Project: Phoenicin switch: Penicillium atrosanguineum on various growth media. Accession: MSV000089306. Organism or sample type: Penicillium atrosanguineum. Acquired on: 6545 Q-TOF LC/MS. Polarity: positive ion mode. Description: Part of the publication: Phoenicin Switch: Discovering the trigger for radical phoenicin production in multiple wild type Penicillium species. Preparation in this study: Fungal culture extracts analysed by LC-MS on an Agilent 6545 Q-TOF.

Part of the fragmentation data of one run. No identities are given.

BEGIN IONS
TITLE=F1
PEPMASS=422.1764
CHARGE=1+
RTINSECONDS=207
192.064 100
353.112 53
354.119 7
END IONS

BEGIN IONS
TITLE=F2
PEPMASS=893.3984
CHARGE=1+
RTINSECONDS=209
307.127 48
325.135 7
497.221 5
591.262 46
592.264 6
609.273 83
610.277 4
781.358 5
893.410 100
END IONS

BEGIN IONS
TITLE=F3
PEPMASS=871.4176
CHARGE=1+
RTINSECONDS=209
173.091 8
285.144 35
303.154 13
475.241 12
569.280 44
587.290 34
759.378 100
760.374 7
853.417 28
871.429 93
END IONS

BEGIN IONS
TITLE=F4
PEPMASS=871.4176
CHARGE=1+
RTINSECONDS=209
114.054 9
131.081 28
173.092 57
191.103 11
267.133 10
285.144 100
303.155 12
569.280 13
END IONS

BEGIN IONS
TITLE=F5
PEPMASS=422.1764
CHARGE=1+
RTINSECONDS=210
192.064 100
353.112 52
354.119 6
END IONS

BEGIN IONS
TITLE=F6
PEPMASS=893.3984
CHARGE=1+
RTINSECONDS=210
136.037 4
307.126 55
325.135 7
497.224 4
591.262 53
592.265 3
609.273 80
610.275 6
781.360 4
893.409 100
END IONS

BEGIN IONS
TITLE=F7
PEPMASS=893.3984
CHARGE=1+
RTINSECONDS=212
285.145 6
307.127 46
325.137 9
479.213 8
574.253 6
591.260 51
609.274 74
610.274 7
781.350 6
893.410 100
END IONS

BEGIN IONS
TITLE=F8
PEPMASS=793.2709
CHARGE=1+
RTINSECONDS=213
192.064 100
353.111 12
354.116 5
422.180 31
END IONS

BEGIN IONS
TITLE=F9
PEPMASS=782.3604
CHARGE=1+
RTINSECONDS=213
504.285 6
582.290 4
589.335 4
605.328 5
607.299 4
633.318 7
651.331 27
738.345 9
764.357 5
782.372 100
END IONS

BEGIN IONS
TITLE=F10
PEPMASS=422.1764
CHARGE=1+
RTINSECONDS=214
192.064 27
219.149 2
247.142 2
353.110 16
354.120 2
422.182 100
END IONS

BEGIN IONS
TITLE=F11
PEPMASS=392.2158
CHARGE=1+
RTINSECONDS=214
86.096 7
150.057 5
173.129 11
192.105 100
199.181 7
201.123 12
227.177 5
293.152 18
374.210 5
392.221 24
END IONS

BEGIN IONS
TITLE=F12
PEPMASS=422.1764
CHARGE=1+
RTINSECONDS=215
191.055 1
192.064 26
219.149 1
247.143 2
353.111 11
354.118 2
422.182 100
END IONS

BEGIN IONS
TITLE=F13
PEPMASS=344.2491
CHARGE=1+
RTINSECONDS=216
72.079 8
86.096 17
90.054 6
132.102 28
185.165 71
199.181 8
213.159 100
227.177 6
231.169 8
344.254 12
END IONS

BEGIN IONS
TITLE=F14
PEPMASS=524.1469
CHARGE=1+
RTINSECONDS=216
449.123 100
506.145 53
524.153 19
END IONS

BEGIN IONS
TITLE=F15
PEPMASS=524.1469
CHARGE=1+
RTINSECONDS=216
123.043 100
128.070 77
219.066 43
229.049 56
250.108 63
283.094 41
311.091 45
403.118 45
421.129 99
449.123 96
END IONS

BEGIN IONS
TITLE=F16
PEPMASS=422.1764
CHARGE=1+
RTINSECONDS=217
72.080 3
108.056 3
109.064 2
191.052 4
192.022 2
192.064 36
353.112 17
354.119 5
404.170 4
422.181 100
END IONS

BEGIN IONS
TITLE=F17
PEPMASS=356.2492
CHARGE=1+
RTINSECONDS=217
70.065 12
160.131 17
169.133 13
197.128 46
234.105 4
257.185 89
296.192 5
356.255 100
END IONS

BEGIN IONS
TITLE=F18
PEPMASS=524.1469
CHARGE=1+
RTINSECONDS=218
449.123 100
450.129 7
478.150 6
506.145 50
507.136 5
524.150 13
END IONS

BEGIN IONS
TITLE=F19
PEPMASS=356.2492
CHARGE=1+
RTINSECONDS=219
169.136 5
197.128 33
233.009 5
257.186 92
310.761 5
321.129 4
356.254 100
END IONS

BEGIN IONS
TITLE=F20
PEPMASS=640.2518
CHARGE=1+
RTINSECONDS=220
213.102 14
440.172 100
441.177 5
458.181 17
622.250 33
640.260 30
END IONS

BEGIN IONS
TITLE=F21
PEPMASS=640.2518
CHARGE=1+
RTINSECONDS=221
185.107 25
213.102 100
228.076 11
END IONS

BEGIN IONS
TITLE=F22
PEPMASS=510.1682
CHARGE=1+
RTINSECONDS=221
128.072 5
234.112 76
278.079 29
417.134 7
435.143 100
436.146 4
449.123 9
474.155 7
510.175 59
END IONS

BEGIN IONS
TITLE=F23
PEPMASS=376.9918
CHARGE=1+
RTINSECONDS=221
153.073 15
196.998 38
217.133 15
218.137 14
224.994 100
243.080 16
314.036 29
321.007 91
349.004 30
376.997 60
END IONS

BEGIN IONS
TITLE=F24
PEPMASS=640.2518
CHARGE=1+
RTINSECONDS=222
213.102 18
440.171 100
458.182 17
622.250 29
640.259 25
END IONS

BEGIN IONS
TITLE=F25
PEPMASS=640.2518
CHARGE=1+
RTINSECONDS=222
185.107 31
213.102 100
228.076 14
END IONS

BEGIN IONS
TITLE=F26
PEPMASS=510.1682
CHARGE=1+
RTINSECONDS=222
234.112 75
278.078 22
417.133 5
435.143 100
474.151 5
510.174 74
END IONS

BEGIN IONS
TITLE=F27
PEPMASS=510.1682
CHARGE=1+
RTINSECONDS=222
107.049 100
128.071 57
231.065 14
232.073 46
234.111 60
259.061 26
260.066 31
278.077 33
417.132 19
435.143 25
END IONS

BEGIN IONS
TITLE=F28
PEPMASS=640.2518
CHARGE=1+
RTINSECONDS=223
213.102 15
440.171 100
441.173 11
442.184 4
458.182 23
502.295 5
622.249 30
640.260 26
END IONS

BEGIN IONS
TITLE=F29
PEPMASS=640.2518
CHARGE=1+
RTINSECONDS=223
185.108 5
201.102 7
213.102 100
214.106 11
228.079 15
440.170 93
441.175 8
END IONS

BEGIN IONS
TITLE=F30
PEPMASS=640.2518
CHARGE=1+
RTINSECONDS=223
185.107 32
213.103 100
228.076 20
END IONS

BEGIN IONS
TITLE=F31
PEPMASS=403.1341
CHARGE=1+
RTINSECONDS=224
147.056 7
184.101 6
227.131 6
229.095 14
257.092 100
385.122 7
END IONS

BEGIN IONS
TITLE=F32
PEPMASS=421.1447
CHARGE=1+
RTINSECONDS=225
130.067 8
147.056 32
168.082 8
169.076 100
171.091 13
183.091 84
185.107 19
211.086 38
229.097 49
286.097 10
END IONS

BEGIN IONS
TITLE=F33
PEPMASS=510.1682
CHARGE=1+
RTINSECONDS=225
107.049 82
128.070 100
203.069 20
214.063 21
232.073 60
234.111 68
259.060 34
278.078 90
389.135 29
435.142 30
END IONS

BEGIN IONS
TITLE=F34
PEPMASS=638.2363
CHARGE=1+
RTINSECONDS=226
213.102 100
228.078 12
440.170 71
441.172 8
END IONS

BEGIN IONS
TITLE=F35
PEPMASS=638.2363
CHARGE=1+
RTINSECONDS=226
185.108 26
213.102 100
228.077 14
END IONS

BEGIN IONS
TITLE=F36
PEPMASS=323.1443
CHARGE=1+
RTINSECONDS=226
193.049 3
269.116 7
287.127 67
305.138 29
323.149 100
END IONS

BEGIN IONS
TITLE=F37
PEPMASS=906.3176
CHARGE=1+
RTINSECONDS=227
164.107 3
267.133 3
277.063 4
279.078 5
604.179 3
622.193 16
640.204 5
734.245 8
888.319 13
906.331 100
END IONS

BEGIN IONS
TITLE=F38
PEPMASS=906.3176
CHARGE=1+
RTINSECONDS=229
267.132 6
277.062 4
279.078 3
450.109 4
604.179 3
622.192 16
640.202 5
734.244 9
888.316 14
906.330 100
END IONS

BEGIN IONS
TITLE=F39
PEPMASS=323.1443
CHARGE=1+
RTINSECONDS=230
193.049 4
269.116 13
287.127 100
305.138 41
END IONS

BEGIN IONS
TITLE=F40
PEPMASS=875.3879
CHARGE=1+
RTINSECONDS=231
307.126 35
419.176 5
591.263 100
592.266 5
858.398 4
END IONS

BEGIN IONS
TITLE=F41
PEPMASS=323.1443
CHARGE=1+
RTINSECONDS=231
269.117 9
287.127 66
305.138 26
323.149 100
END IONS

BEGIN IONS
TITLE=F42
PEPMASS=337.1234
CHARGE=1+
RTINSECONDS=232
283.095 4
301.106 23
319.117 68
337.128 100
END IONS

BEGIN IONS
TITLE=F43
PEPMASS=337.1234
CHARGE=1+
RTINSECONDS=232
189.018 16
189.055 4
217.049 6
255.100 29
257.117 6
265.084 5
273.112 17
283.095 37
301.107 100
319.117 38
END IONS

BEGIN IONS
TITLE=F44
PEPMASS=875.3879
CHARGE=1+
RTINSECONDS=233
307.126 42
419.178 6
591.264 100
592.265 5
END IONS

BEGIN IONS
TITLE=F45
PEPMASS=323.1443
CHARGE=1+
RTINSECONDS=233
175.039 13
189.055 4
259.132 6
269.117 15
287.128 100
END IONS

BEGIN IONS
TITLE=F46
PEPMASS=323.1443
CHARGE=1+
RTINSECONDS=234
193.049 8
259.132 4
269.117 13
287.128 100
305.139 70
END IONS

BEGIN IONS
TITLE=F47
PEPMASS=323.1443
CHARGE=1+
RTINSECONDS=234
175.039 15
189.055 5
203.033 4
259.132 7
269.117 20
287.128 100
305.138 6
END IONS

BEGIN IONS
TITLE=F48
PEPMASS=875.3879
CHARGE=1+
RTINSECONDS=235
307.126 16
419.177 3
479.208 2
591.263 38
592.264 3
875.400 100
END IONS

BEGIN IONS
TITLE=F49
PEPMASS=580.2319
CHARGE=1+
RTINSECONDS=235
213.102 16
440.172 100
562.227 26
580.239 12
END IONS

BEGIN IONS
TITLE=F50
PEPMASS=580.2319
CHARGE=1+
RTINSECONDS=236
185.108 58
213.102 100
228.076 13
END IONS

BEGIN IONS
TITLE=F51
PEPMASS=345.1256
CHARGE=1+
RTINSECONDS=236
72.081 6
309.108 11
327.120 100
END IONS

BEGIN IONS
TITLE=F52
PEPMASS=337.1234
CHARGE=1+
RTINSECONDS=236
283.093 8
301.107 38
319.117 90
337.127 100
END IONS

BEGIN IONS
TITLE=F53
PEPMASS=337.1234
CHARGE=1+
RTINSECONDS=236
175.039 12
189.017 21
199.040 5
205.013 7
217.051 6
255.101 25
273.111 14
283.096 27
301.107 100
319.117 37
END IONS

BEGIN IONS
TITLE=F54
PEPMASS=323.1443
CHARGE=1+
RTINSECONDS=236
175.040 3
193.049 4
259.132 4
269.117 6
287.128 52
305.139 40
323.149 100
END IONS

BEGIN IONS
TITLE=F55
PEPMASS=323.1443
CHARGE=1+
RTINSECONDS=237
175.039 14
189.054 5
259.133 5
269.117 18
287.128 100
305.138 6
END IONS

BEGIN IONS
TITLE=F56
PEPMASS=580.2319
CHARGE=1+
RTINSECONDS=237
213.102 15
440.172 100
562.230 25
580.240 12
END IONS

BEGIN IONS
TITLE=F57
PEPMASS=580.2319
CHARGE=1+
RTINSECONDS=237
185.108 61
213.103 100
228.077 12
END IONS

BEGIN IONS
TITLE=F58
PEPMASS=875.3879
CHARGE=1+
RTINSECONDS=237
307.126 47
419.178 7
479.212 6
591.263 100
592.268 4
858.396 5
END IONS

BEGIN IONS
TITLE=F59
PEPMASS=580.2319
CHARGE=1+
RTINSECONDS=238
213.102 16
440.172 100
562.229 21
580.240 12
END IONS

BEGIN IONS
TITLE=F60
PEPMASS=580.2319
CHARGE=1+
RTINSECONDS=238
185.107 61
213.103 100
228.076 12
END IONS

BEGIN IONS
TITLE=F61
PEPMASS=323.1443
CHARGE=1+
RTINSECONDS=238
175.040 2
193.049 4
269.117 8
287.128 50
305.138 36
323.149 100
END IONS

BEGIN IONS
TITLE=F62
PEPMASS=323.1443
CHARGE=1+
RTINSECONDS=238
175.039 17
189.054 7
203.033 5
259.133 5
269.117 16
287.128 100
305.138 5
END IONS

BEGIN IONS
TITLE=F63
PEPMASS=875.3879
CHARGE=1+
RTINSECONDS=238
263.135 2
307.127 16
419.179 3
479.210 2
591.263 37
703.312 2
875.401 100
END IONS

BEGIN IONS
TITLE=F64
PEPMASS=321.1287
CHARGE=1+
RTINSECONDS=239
175.039 8
243.100 7
257.115 5
275.127 11
285.112 21
303.122 100
END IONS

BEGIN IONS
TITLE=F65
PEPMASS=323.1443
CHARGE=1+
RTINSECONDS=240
175.039 4
193.050 3
269.117 7
287.128 53
305.138 39
323.149 100
END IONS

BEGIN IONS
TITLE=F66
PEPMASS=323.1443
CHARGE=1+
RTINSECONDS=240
109.100 5
175.039 14
189.055 7
193.049 5
203.034 5
259.133 6
269.117 17
287.127 100
END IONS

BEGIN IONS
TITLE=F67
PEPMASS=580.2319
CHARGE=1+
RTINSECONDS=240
213.102 19
440.172 100
458.181 4
562.229 19
580.238 10
END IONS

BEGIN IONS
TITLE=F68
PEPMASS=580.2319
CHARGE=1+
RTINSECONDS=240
185.108 72
213.102 100
228.077 13
END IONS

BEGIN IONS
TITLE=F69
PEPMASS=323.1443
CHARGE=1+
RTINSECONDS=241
175.040 3
193.049 4
269.116 10
287.128 59
305.138 50
323.149 100
END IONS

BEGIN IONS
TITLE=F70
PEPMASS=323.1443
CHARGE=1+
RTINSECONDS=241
109.101 5
175.038 14
189.055 6
259.133 5
269.116 15
287.128 100
305.138 6
END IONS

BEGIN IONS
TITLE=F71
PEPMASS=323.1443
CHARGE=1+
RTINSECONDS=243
175.039 3
193.049 3
259.131 4
269.118 8
287.127 54
305.102 6
305.138 41
323.148 100
END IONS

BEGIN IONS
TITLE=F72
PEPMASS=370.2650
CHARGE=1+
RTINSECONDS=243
70.065 4
160.135 3
169.133 6
174.148 3
183.148 5
197.128 13
211.145 12
257.186 17
271.201 44
370.269 100
END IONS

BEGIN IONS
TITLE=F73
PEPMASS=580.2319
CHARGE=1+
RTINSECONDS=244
213.103 24
228.076 6
440.172 77
458.184 5
562.229 100
563.234 5
580.240 42
END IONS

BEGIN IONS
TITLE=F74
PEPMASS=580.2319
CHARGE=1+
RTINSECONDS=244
213.102 100
228.076 20
440.172 26
544.221 6
562.227 11
END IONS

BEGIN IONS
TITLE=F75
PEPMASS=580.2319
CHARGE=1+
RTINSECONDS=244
185.107 60
213.102 100
214.103 4
228.076 13
END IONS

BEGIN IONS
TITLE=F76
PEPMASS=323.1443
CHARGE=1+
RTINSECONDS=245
95.085 4
193.049 6
207.063 4
269.117 7
287.127 68
305.102 27
305.137 48
323.149 100
END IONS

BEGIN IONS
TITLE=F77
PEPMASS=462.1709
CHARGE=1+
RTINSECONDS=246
199.087 96
228.076 28
426.156 100
444.166 28
END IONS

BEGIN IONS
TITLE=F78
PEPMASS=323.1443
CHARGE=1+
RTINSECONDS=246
95.084 3
175.037 4
244.029 3
257.114 3
259.131 5
269.116 14
287.127 55
305.101 28
305.138 53
323.148 100
END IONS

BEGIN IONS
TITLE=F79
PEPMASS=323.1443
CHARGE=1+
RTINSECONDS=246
109.100 8
175.040 11
187.038 6
189.055 10
191.033 9
259.131 8
269.116 15
287.127 100
305.101 14
305.138 10
END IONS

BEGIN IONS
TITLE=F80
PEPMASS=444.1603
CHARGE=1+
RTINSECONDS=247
199.087 100
228.076 30
426.156 97
444.167 30
END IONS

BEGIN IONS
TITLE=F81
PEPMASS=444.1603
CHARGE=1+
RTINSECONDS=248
171.092 4
199.087 92
228.076 27
426.155 100
444.165 26
END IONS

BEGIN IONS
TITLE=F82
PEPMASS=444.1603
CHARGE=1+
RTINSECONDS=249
171.091 4
187.086 5
199.086 100
228.077 31
426.156 94
444.165 30
END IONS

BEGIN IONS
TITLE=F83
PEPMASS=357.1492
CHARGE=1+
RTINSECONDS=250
109.100 5
165.018 9
191.033 7
205.049 13
257.118 6
275.127 85
293.138 100
END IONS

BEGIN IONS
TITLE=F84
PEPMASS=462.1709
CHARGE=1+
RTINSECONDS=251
199.087 91
228.077 28
426.156 100
444.167 27
END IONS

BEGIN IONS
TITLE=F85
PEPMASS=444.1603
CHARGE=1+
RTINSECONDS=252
171.092 7
187.087 11
199.087 100
228.075 31
426.155 89
END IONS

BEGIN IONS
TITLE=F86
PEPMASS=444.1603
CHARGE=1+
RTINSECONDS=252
171.093 12
199.087 100
228.076 16
END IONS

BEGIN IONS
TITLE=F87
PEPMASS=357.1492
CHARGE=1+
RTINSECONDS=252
109.100 14
165.018 14
191.033 9
205.048 16
229.120 5
257.119 4
275.127 89
276.130 5
293.138 100
END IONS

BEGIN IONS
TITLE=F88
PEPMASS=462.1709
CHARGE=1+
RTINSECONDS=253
199.087 83
228.076 29
426.156 100
444.166 33
END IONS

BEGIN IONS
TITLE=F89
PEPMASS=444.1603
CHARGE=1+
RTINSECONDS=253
127.054 4
171.090 7
187.084 4
199.086 100
228.075 24
229.065 4
426.154 95
427.166 5
444.164 35
END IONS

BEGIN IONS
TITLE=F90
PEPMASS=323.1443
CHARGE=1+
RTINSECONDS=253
129.033 3
175.039 4
193.048 5
269.117 18
287.129 71
305.102 3
305.139 44
323.148 100
END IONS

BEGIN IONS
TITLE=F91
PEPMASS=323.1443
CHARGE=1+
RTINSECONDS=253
109.101 6
175.038 16
189.055 7
203.068 6
217.048 7
259.131 9
269.117 13
287.127 100
305.139 9
323.147 6
END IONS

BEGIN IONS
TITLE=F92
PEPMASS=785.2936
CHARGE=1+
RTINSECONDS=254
199.112 20
201.127 26
227.105 30
234.112 67
245.116 65
308.090 100
460.212 65
478.220 52
656.263 13
785.304 74
END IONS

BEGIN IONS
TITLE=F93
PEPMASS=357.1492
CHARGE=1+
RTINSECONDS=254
139.038 7
165.018 18
179.034 7
183.026 5
189.126 4
191.033 16
205.050 12
275.127 59
293.138 100
294.142 6
END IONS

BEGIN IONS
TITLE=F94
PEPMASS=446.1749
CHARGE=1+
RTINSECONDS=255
199.086 16
230.093 14
428.172 100
END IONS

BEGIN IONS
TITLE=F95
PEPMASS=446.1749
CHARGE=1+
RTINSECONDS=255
171.091 17
199.087 100
230.092 47
410.161 6
428.171 18
END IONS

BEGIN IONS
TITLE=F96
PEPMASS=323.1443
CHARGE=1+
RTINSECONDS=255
175.040 5
193.049 5
227.069 5
231.065 4
269.117 10
279.155 3
287.127 68
305.139 56
306.106 3
323.148 100
END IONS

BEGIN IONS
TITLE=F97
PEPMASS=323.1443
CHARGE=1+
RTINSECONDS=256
95.087 8
109.100 8
175.039 23
189.053 8
203.034 7
205.052 13
259.134 8
269.116 24
287.127 100
305.103 7
END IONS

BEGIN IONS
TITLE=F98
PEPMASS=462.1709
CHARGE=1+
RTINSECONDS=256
199.086 67
213.101 6
228.076 23
426.155 100
444.165 35
END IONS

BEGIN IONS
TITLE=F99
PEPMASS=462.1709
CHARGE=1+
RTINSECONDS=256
171.092 6
199.087 100
213.102 15
228.076 23
426.155 7
END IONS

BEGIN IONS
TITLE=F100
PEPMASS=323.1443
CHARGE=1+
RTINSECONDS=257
121.064 4
175.040 5
178.085 3
207.067 2
227.063 3
269.117 6
287.127 48
305.103 3
305.137 52
323.148 100
END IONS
